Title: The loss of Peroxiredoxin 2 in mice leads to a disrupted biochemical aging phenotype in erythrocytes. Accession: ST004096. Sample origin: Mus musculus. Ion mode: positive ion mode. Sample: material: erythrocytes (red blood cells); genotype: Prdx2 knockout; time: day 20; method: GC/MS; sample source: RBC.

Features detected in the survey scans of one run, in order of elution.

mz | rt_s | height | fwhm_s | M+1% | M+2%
134.1 | 602 | 1.3e5 | 1 | - | -
222.3 | 602 | 1.2e5 | 2 | - | -
135.1 | 602 | 1.1e5 | 2 | 14 | 23
214.2 | 602 | 1.0e5 | 2 | - | -
341.1 | 602 | 1.0e5 | 2 | - | -
175.2 | 602 | 9.0e4 | 2 | - | -
158.1 | 602 | 8.8e4 | 2 | - | -
193.2 | 602 | 8.3e4 | 2 | - | -
195.1 | 602 | 8.3e4 | 1 | - | -
297.0 | 602 | 8.0e4 | 2 | - | -
197.2 | 602 | 7.9e4 | 1 | - | -
114.4 | 602 | 7.5e4 | 1 | - | -
165.2 | 602 | 7.4e4 | 1 | - | -
312.3 | 602 | 7.1e4 | 1 | - | -
189.4 | 602 | 6.9e4 | 2 | - | -
69.0 | 602 | 6.9e4 | 6 | - | -
296.3 | 602 | 6.9e4 | 2 | - | -
355.0 | 602 | 6.6e4 | 1 | - | -
313.3 | 602 | 6.6e4 | 2 | - | -
89.0 | 602 | 3.1e5 | 1 | - | -
127.1 | 602 | 2.9e5 | 1 | - | -
77.0 | 602 | 2.6e5 | 1 | - | -
191.2 | 602 | 2.5e5 | 1 | - | -
215.3 | 602 | 2.4e5 | 1 | - | -
203.1 | 602 | 2.4e5 | 1 | 23 | -
58.1 | 602 | 2.3e5 | 2 | - | -
145.2 | 602 | 2.3e5 | 2 | - | -
117.1 | 602 | 2.1e5 | 2 | - | -
116.1 | 602 | 2.1e5 | 2 | - | -
102.1 | 602 | 2.0e5 | 1 | - | -
91.1 | 602 | 1.9e5 | 1 | - | -
208.1 | 602 | 1.8e5 | 3 | - | -
115.2 | 602 | 1.8e5 | 1 | - | -
86.1 | 602 | 1.8e5 | 1 | - | -
99.2 | 602 | 1.8e5 | 1 | - | -
126.2 | 602 | 1.6e5 | 2 | - | -
160.1 | 602 | 1.6e5 | 1 | - | -
163.1 | 602 | 1.4e5 | 1 | - | -
174.3 | 602 | 1.3e5 | 1 | - | -
57.1 | 602 | 1.3e5 | 2 | - | -
144.1 | 602 | 1.3e5 | 1 | - | -
70.0 | 602 | 1.2e5 | 1 | - | -
63.0 | 602 | 1.2e5 | 1 | - | -
330.0 | 602 | 1.1e5 | 1 | - | -
61.1 | 602 | 1.1e5 | 1 | - | -
118.0 | 602 | 9.9e4 | 1 | - | -
196.2 | 602 | 9.3e4 | 1 | - | -
190.2 | 602 | 9.1e4 | 2 | - | -
161.4 | 602 | 8.6e4 | 2 | - | -
192.1 | 602 | 8.3e4 | 2 | - | -
169.3 | 602 | 8.2e4 | 1 | - | -
90.1 | 602 | 8.1e4 | 1 | - | -
55.1 | 602 | 7.9e4 | 2 | - | -
119.0 | 602 | 7.7e4 | 2 | - | -
240.1 | 602 | 7.4e4 | 1 | 26 | -
87.0 | 602 | 7.2e4 | 1 | - | -
56.0 | 602 | 6.8e4 | 1 | - | -
104.1 | 602 | 6.5e4 | 1 | - | -
105.0 | 602 | 6.5e4 | 1 | - | -
181.2 | 602 | 6.5e4 | 1 | - | -
298.0 | 602 | 1.2e5 | 2 | - | -
238.1 | 602 | 7.6e4 | 2 | - | -
596.3 | 602 | 7.5e4 | 1 | 45 | -
595.2 | 602 | 6.9e4 | 1 | - | -
60.1 | 602 | 6.5e4 | 2 | - | -
190.6 | 603 | 7.8e4 | 3 | - | -
206.1 | 604 | 9.8e4 | 3 | - | -
265.2 | 604 | 1.2e5 | 1 | 24 | -
146.5 | 604 | 7.3e4 | 1 | - | -
280.3 | 605 | 7.3e4 | 1 | - | -
271.3 | 607 | 8.5e4 | 1 | - | -
257.2 | 607 | 1.6e5 | 1 | 28 | 28
72.5 | 607 | 1.4e5 | 3 | - | -
241.3 | 607 | 8.7e4 | 2 | - | -
148.1 | 607 | 8.1e4 | 2 | - | -
229.1 | 607 | 7.5e4 | 1 | - | -
74.1 | 607 | 9.3e4 | 2 | - | -
143.3 | 607 | 8.6e4 | 1 | - | -
216.3 | 607 | 7.4e4 | 1 | - | -
174.3 | 608 | 2.2e5 | 1 | 17 | 15
190.8 | 608 | 7.1e4 | 2 | - | -
157.2 | 610 | 1.2e5 | 1 | 10 | -
256.3 | 610 | 1.0e5 | 1 | 19 | 13
74.5 | 610 | 9.2e4 | 2 | - | -
191.1 | 612 | 8.0e4 | 2 | - | -
133.1 | 613 | 8.0e4 | 2 | - | -
209.2 | 613 | 7.2e4 | 2 | - | -
146.3 | 614 | 8.0e4 | 3 | - | -
281.1 | 614 | 1.3e5 | 2 | - | -
206.4 | 615 | 1.1e5 | 3 | - | -
209.1 | 617 | 9.2e4 | 1 | - | -
119.1 | 617 | 7.2e4 | 1 | - | -
74.9 | 617 | 1.9e5 | 1 | - | -
206.4 | 618 | 9.5e4 | 1 | - | -
133.0 | 619 | 7.8e4 | 1 | - | -
75.1 | 620 | 2.0e5 | 4 | - | -
217.2 | 620 | 1.2e5 | 1 | - | -
72.3 | 620 | 8.7e4 | 3 | - | -
148.2 | 620 | 7.7e4 | 2 | - | -
285.1 | 620 | 1.0e5 | 1 | - | -
191.1 | 620 | 9.4e4 | 5 | - | -
129.3 | 620 | 8.6e4 | 2 | - | -
103.1 | 620 | 7.7e4 | 1 | - | -
117.1 | 620 | 1.4e5 | 1 | - | -
132.3 | 620 | 1.2e5 | 1 | - | -
206.6 | 623 | 1.4e5 | 2 | - | -
193.2 | 623 | 8.4e4 | 2 | - | -
86.2 | 623 | 7.1e4 | 1 | - | -
148.1 | 623 | 6.5e4 | 3 | - | -
133.1 | 623 | 6.3e4 | 4 | - | -
74.5 | 624 | 7.2e4 | 2 | - | -
69.0 | 624 | 7.2e4 | 1 | - | -
327.0 | 624 | 1.6e5 | 2 | - | -
405.2 | 625 | 1.5e5 | 2 | - | -
206.4 | 625 | 9.8e4 | 2 | - | -
156.0 | 625 | 8.7e4 | 2 | - | -
342.9 | 625 | 7.2e4 | 2 | 22 | -
76.5 | 625 | 6.7e4 | 1 | - | -
327.9 | 625 | 7.7e4 | 2 | - | -
328.2 | 625 | 6.3e4 | 2 | - | -
146.3 | 626 | 6.5e4 | 4 | - | -
149.1 | 627 | 9.5e4 | 2 | - | -
206.7 | 627 | 1.9e5 | 1 | - | -
86.1 | 627 | 7.6e4 | 2 | - | -
209.1 | 628 | 8.9e4 | 3 | - | -
72.5 | 629 | 9.6e4 | 3 | - | -
205.2 | 630 | 7.6e4 | 1 | - | -
518.5 | 630 | 7.0e4 | 1 | 51 | -
188.1 | 631 | 2.0e5 | 1 | - | -
174.2 | 631 | 9.9e4 | 1 | - | -
148.2 | 631 | 6.5e4 | 3 | - | -
189.2 | 631 | 6.5e4 | 1 | - | -
72.0 | 631 | 1.0e5 | 2 | - | -
428.5 | 631 | 7.1e4 | 2 | - | -
208.3 | 631 | 1.3e5 | 3 | - | -
69.1 | 632 | 6.9e4 | 1 | - | -
205.3 | 634 | 7.9e4 | 3 | - | -
148.1 | 636 | 6.3e4 | 2 | - | -
245.9 | 636 | 1.0e5 | 2 | - | -
79.1 | 636 | 8.0e4 | 1 | - | -
85.1 | 636 | 7.7e4 | 2 | - | -
69.5 | 636 | 7.4e4 | 2 | - | -
88.9 | 636 | 7.4e4 | 2 | - | -
70.2 | 636 | 6.8e4 | 2 | - | -
105.1 | 636 | 3.0e5 | 1 | - | -
55.1 | 636 | 2.5e5 | 1 | - | -
104.1 | 636 | 2.2e5 | 1 | - | -
71.2 | 636 | 1.5e5 | 1 | - | -
78.1 | 636 | 1.4e5 | 2 | - | -
56.1 | 636 | 1.3e5 | 1 | - | -
69.1 | 636 | 1.3e5 | 2 | - | -
117.1 | 636 | 1.1e5 | 1 | - | -
134.0 | 636 | 9.0e4 | 2 | - | -
191.2 | 636 | 7.0e4 | 2 | - | -
106.2 | 636 | 6.4e4 | 1 | - | -
133.1 | 637 | 2.8e5 | 1 | - | -
65.0 | 637 | 2.5e5 | 2 | - | -
77.1 | 637 | 2.1e5 | 2 | - | -
119.1 | 637 | 8.3e4 | 2 | - | -
132.2 | 637 | 6.5e4 | 2 | - | -
86.2 | 639 | 7.5e4 | 1 | - | -
281.0 | 640 | 1.1e5 | 5 | - | -
96.1 | 641 | 6.8e4 | 3 | - | -
206.6 | 642 | 2.5e5 | 1 | - | -
100.2 | 644 | 1.6e5 | 1 | - | -
154.0 | 644 | 1.1e5 | 2 | - | -
96.2 | 644 | 7.8e4 | 2 | - | -
142.2 | 644 | 7.4e4 | 1 | - | -
172.0 | 644 | 7.0e4 | 1 | - | -
74.1 | 644 | 2.7e5 | 1 | - | -
75.0 | 644 | 1.8e5 | 2 | - | -
228.2 | 644 | 1.8e5 | 1 | - | -
115.1 | 644 | 1.4e5 | 1 | - | -
88.2 | 644 | 1.3e5 | 1 | - | -
157.3 | 644 | 1.2e5 | 1 | - | -
191.1 | 644 | 1.1e5 | 2 | - | -
173.3 | 644 | 1.0e5 | 1 | - | -
86.1 | 644 | 1.0e5 | 1 | - | -
218.2 | 644 | 9.3e4 | 1 | - | -
148.2 | 644 | 8.7e4 | 5 | - | -
116.9 | 644 | 8.7e4 | 1 | - | -
132.0 | 644 | 7.7e4 | 1 | - | -
132.6 | 644 | 6.7e4 | 2 | - | -
87.1 | 644 | 6.5e4 | 1 | - | -
72.1 | 644 | 1.4e5 | 2 | - | -
133.1 | 644 | 1.3e5 | 1 | - | -
146.3 | 644 | 1.0e5 | 1 | - | -
155.2 | 644 | 1.0e5 | 1 | - | -
59.0 | 644 | 9.5e4 | 1 | 12 | -
131.0 | 644 | 9.1e4 | 2 | - | -
99.8 | 644 | 8.9e4 | 2 | - | -
55.1 | 644 | 7.8e4 | 1 | - | -
114.0 | 644 | 7.7e4 | 1 | - | -
214.3 | 644 | 7.4e4 | 1 | - | -
81.1 | 644 | 6.4e4 | 2 | - | -
148.7 | 644 | 6.3e4 | 2 | - | -
229.2 | 644 | 6.3e4 | 1 | - | -
209.2 | 645 | 1.6e5 | 2 | - | -
205.1 | 645 | 9.9e4 | 2 | - | -
72.6 | 647 | 1.5e5 | 3 | - | -
191.2 | 647 | 8.8e4 | 4 | - | -
149.1 | 647 | 6.3e4 | 2 | - | -
55.2 | 647 | 6.5e4 | 1 | - | -
75.1 | 648 | 2.2e5 | 2 | - | -
117.1 | 648 | 1.1e5 | 1 | - | -
243.1 | 648 | 1.0e5 | 2 | 20 | 25
69.1 | 648 | 7.0e4 | 2 | - | -
205.9 | 649 | 7.0e4 | 3 | - | -
281.2 | 649 | 9.7e4 | 4 | - | -
77.1 | 649 | 8.1e4 | 2 | - | -
93.2 | 649 | 6.5e4 | 1 | - | -
281.1 | 651 | 1.1e5 | 7 | - | -
147.2 | 652 | 2.1e5 | 2 | - | -
148.1 | 652 | 7.2e4 | 5 | - | -
190.6 | 653 | 8.0e4 | 1 | - | -
206.5 | 653 | 7.9e4 | 1 | - | -
129.0 | 653 | 7.0e4 | 2 | - | -
299.4 | 653 | 6.9e4 | 1 | - | -
206.2 | 654 | 9.3e4 | 1 | - | -
72.4 | 655 | 1.4e5 | 1 | - | -
193.2 | 655 | 7.1e4 | 1 | - | -
206.3 | 656 | 9.3e4 | 2 | - | -
146.7 | 657 | 1.4e5 | 2 | - | -
133.2 | 657 | 6.7e4 | 2 | - | -
281.3 | 657 | 8.6e4 | 2 | - | -
299.1 | 657 | 8.8e4 | 2 | 14 | 13
77.1 | 658 | 1.1e5 | 5 | - | -
149.1 | 658 | 2.1e5 | 1 | - | -
148.2 | 658 | 6.9e4 | 2 | - | -
72.3 | 659 | 7.8e4 | 3 | - | -
206.6 | 659 | 2.1e5 | 2 | - | -
146.6 | 659 | 9.8e4 | 2 | - | -
206.2 | 660 | 9.5e4 | 3 | - | -
208.2 | 661 | 1.5e5 | 3 | - | -
132.9 | 661 | 8.1e4 | 1 | - | -
133.3 | 663 | 7.6e4 | 2 | - | -
209.1 | 664 | 8.5e4 | 2 | - | -
96.2 | 664 | 7.4e4 | 2 | - | -
281.1 | 665 | 1.1e5 | 5 | - | -
206.4 | 665 | 1.1e5 | 1 | - | -
146.8 | 666 | 1.8e5 | 3 | - | -
205.9 | 668 | 6.8e4 | 1 | - | -
191.1 | 669 | 8.9e4 | 3 | - | -
72.6 | 671 | 9.4e4 | 2 | - | -
146.8 | 672 | 1.5e5 | 2 | - | -
209.1 | 672 | 9.1e4 | 2 | - | -
206.0 | 672 | 8.1e4 | 4 | - | -
148.2 | 672 | 7.4e4 | 4 | - | -
72.1 | 673 | 6.5e4 | 2 | - | -
96.0 | 675 | 8.5e4 | 1 | - | -
209.2 | 675 | 1.2e5 | 2 | - | -
299.2 | 676 | 7.2e4 | 2 | 27 | -
281.2 | 677 | 1.2e5 | 2 | - | -
206.2 | 678 | 8.7e4 | 2 | - | -
86.1 | 679 | 7.4e4 | 2 | - | -
97.2 | 681 | 9.9e4 | 2 | - | -
86.2 | 681 | 7.8e4 | 1 | - | -
69.1 | 681 | 2.7e5 | 1 | - | -
131.1 | 681 | 2.7e5 | 1 | - | -
57.1 | 681 | 2.0e5 | 2 | - | -
130.1 | 681 | 1.7e5 | 1 | - | -
312.2 | 681 | 1.4e5 | 2 | - | -
269.5 | 681 | 9.5e4 | 2 | - | -
56.1 | 681 | 9.1e4 | 1 | - | -
311.5 | 681 | 8.5e4 | 1 | - | -
98.2 | 681 | 8.0e4 | 1 | - | -
67.2 | 681 | 7.9e4 | 1 | - | -
187.4 | 681 | 7.4e4 | 2 | - | -
95.3 | 681 | 7.3e4 | 3 | - | -
81.1 | 681 | 7.1e4 | 2 | - | -
61.1 | 681 | 6.6e4 | 1 | - | -
282.2 | 681 | 6.6e4 | 2 | - | -
283.1 | 681 | 6.4e4 | 2 | - | -
111.2 | 681 | 6.3e4 | 1 | - | -
116.4 | 682 | 1.8e5 | 2 | - | -
133.2 | 682 | 1.8e5 | 2 | - | -
71.1 | 682 | 1.4e5 | 2 | - | -
83.2 | 682 | 1.1e5 | 1 | - | -
128.2 | 682 | 1.0e5 | 1 | - | -
201.3 | 682 | 9.1e4 | 1 | - | -
143.2 | 682 | 7.1e4 | 1 | - | -
70.1 | 682 | 6.8e4 | 2 | - | -
71.9 | 682 | 7.0e4 | 1 | - | -
146.6 | 683 | 8.9e4 | 1 | - | -
96.1 | 684 | 7.1e4 | 4 | - | -
191.1 | 685 | 1.3e5 | 1 | 21 | -
205.6 | 685 | 6.5e4 | 2 | - | -
281.2 | 687 | 1.1e5 | 2 | 32 | -
148.3 | 688 | 7.4e4 | 3 | - | -
96.1 | 688 | 1.0e5 | 1 | - | -
133.0 | 688 | 7.1e4 | 5 | - | -
68.9 | 689 | 6.4e4 | 3 | - | -
191.1 | 689 | 9.4e4 | 2 | - | -
281.2 | 690 | 1.2e5 | 3 | 21 | -
96.1 | 690 | 6.3e4 | 1 | - | -
74.6 | 690 | 8.6e4 | 2 | - | -
93.1 | 692 | 7.1e4 | 1 | - | -
191.1 | 692 | 1.6e5 | 2 | - | -
204.3 | 692 | 8.4e4 | 2 | - | -
318.2 | 693 | 1.9e5 | 1 | 15 | -
204.0 | 693 | 1.2e5 | 2 | - | -
72.1 | 693 | 9.4e4 | 2 | - | -
129.0 | 693 | 7.0e4 | 1 | - | -
131.0 | 693 | 6.4e4 | 1 | - | -
146.4 | 693 | 1.2e5 | 2 | - | -
117.1 | 693 | 8.0e4 | 2 | - | -
299.1 | 696 | 8.2e4 | 4 | - | -
146.3 | 696 | 7.9e4 | 1 | - | -
72.6 | 697 | 1.4e5 | 2 | - | -
103.7 | 697 | 9.6e4 | 2 | - | -
96.1 | 697 | 8.1e4 | 5 | - | -
69.0 | 697 | 2.5e5 | 1 | - | -
120.2 | 697 | 9.5e4 | 1 | - | -
106.2 | 697 | 8.9e4 | 1 | - | -
84.1 | 697 | 6.9e4 | 2 | - | -
53.1 | 697 | 6.5e4 | 1 | - | -
71.1 | 697 | 2.4e5 | 2 | - | -
104.1 | 697 | 2.3e5 | 1 | - | -
117.0 | 697 | 1.9e5 | 2 | - | -
70.2 | 697 | 1.7e5 | 2 | - | -
103.2 | 697 | 1.6e5 | 1 | - | -
65.2 | 697 | 1.4e5 | 1 | - | -
119.1 | 697 | 1.2e5 | 2 | - | -
56.1 | 697 | 1.1e5 | 1 | - | -
85.3 | 697 | 1.1e5 | 1 | - | -
89.1 | 697 | 1.1e5 | 1 | - | -
77.0 | 697 | 1.1e5 | 2 | - | -
131.1 | 697 | 1.0e5 | 2 | - | -
77.9 | 697 | 1.0e5 | 1 | - | -
148.1 | 697 | 9.7e4 | 2 | - | -
79.1 | 697 | 8.9e4 | 1 | - | -
217.2 | 698 | 8.1e4 | 2 | 24 | -
299.3 | 698 | 8.5e4 | 3 | - | -
280.8 | 699 | 6.6e4 | 3 | - | -
298.5 | 699 | 6.5e4 | 1 | - | -
281.4 | 701 | 1.0e5 | 1 | - | -
95.9 | 702 | 1.0e5 | 2 | - | -
206.1 | 704 | 6.8e4 | 3 | - | -
281.1 | 705 | 1.2e5 | 4 | - | -
133.1 | 706 | 8.2e4 | 5 | - | -
95.8 | 706 | 8.2e4 | 1 | - | -
206.1 | 706 | 7.4e4 | 2 | - | -
148.1 | 709 | 8.0e4 | 3 | - | -
327.3 | 709 | 6.5e4 | 2 | 35 | -
327.6 | 709 | 1.1e5 | 1 | 21 | -
327.0 | 709 | 7.8e4 | 1 | - | -
190.9 | 710 | 6.6e4 | 2 | - | -
69.0 | 711 | 7.5e4 | 1 | - | -
221.2 | 711 | 6.8e4 | 2 | - | -
191.2 | 712 | 9.9e4 | 1 | - | -
280.7 | 712 | 8.7e4 | 1 | - | -
133.4 | 713 | 7.2e4 | 3 | - | -
190.9 | 713 | 7.4e4 | 2 | - | -
69.1 | 713 | 6.6e4 | 2 | - | -
205.9 | 715 | 8.6e4 | 1 | - | -
93.1 | 715 | 7.4e4 | 2 | - | -
211.1 | 716 | 2.7e5 | 1 | 12 | 8
297.1 | 716 | 2.2e5 | 1 | - | -
298.1 | 716 | 9.4e4 | 1 | - | -
369.1 | 716 | 8.6e4 | 1 | - | -
388.3 | 716 | 6.4e4 | 1 | - | -
315.2 | 716 | 1.3e5 | 1 | - | -
146.6 | 716 | 1.3e5 | 3 | - | -
74.2 | 716 | 8.7e4 | 3 | - | -
342.3 | 716 | 6.7e4 | 1 | - | -
56.1 | 717 | 1.2e5 | 1 | - | -
57.1 | 717 | 6.9e4 | 2 | - | -
96.2 | 718 | 8.3e4 | 1 | - | -
193.2 | 718 | 6.4e4 | 2 | - | -
74.6 | 719 | 1.4e5 | 2 | - | -
93.0 | 719 | 8.7e4 | 2 | - | -
280.8 | 720 | 8.5e4 | 2 | - | -
227.2 | 721 | 1.0e5 | 1 | - | -
281.4 | 721 | 9.0e4 | 1 | - | -
281.1 | 721 | 1.7e5 | 4 | - | -
74.1 | 721 | 1.2e5 | 1 | - | -
191.0 | 721 | 1.1e5 | 3 | - | -
226.7 | 721 | 1.1e5 | 2 | - | -
193.1 | 721 | 7.8e4 | 1 | - | -
315.2 | 721 | 7.8e4 | 1 | - | -
316.4 | 721 | 6.5e4 | 1 | 27 | -
299.2 | 721 | 1.8e5 | 1 | 31 | 24
342.2 | 721 | 9.9e4 | 1 | - | -
343.4 | 721 | 6.4e4 | 1 | 36 | 19
72.5 | 722 | 1.8e5 | 3 | - | -
149.1 | 722 | 6.9e4 | 5 | - | -
206.4 | 722 | 1.0e5 | 3 | - | -
67.1 | 723 | 1.2e5 | 1 | - | -
95.2 | 723 | 1.1e5 | 3 | - | -
68.1 | 723 | 1.1e5 | 2 | - | -
337.3 | 723 | 9.4e4 | 1 | - | -
93.0 | 723 | 9.2e4 | 4 | - | -
94.2 | 723 | 6.8e4 | 3 | - | -
54.1 | 723 | 9.9e4 | 2 | - | -
262.2 | 723 | 8.0e4 | 1 | 25 | -
68.2 | 723 | 7.1e4 | 1 | - | -
82.2 | 723 | 7.0e4 | 1 | - | -
209.1 | 723 | 1.2e5 | 2 | - | -
74.1 | 724 | 1.4e5 | 2 | - | -
69.1 | 724 | 1.2e5 | 2 | - | -
